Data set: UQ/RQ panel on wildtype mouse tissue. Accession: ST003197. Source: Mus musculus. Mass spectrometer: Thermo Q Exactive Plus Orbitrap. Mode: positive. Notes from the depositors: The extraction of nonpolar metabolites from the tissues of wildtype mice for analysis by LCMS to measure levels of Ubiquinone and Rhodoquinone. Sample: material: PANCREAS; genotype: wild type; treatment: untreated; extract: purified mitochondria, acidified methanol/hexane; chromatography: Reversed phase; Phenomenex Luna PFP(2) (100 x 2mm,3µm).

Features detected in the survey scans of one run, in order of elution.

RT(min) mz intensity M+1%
7.13 880.618 5.6e4 -
7.14 652.629 5.3e4 -
7.15 796.749 3.6e4 66
7.16 801.702 3.2e4 46
7.17 835.572 2.5e4 83
7.18 714.644 2.7e4 54
7.18 817.682 2.0e4 -
7.20 810.572 4.3e4 -
7.20 793.584 2.3e4 -
7.20 792.563 2.2e4 -
7.20 748.545 2.2e4 -
7.22 880.637 8.4e4 -
7.22 610.612 7.3e4 -
7.22 631.638 4.8e4 -
7.22 776.787 3.0e4 59
7.22 781.747 2.4e4 -
7.22 636.644 2.4e4 -
7.22 907.638 2.2e4 -
7.25 881.634 3.4e4 -
7.27 638.616 5.1e4 -
7.30 710.666 4.0e4 -
7.31 888.810 2.3e4 57
7.31 835.586 2.1e4 -
7.33 862.788 2.3e4 65
7.34 711.673 2.3e4 -
7.37 792.571 2.2e4 -
7.37 836.768 2.1e4 70
7.38 793.591 2.1e4 -
7.42 724.685 2.8e4 52
7.45 713.444 2.2e4 -
7.45 811.576 2.2e4 -
7.55 928.845 3.7e4 -
7.56 930.864 2.6e4 53
7.56 949.760 2.3e4 60
7.56 832.659 2.2e4 -
7.58 965.725 2.7e4 70
7.58 929.851 2.1e4 -
7.60 909.811 2.7e4 -
7.61 677.479 2.0e4 -
7.62 904.836 4.7e4 -
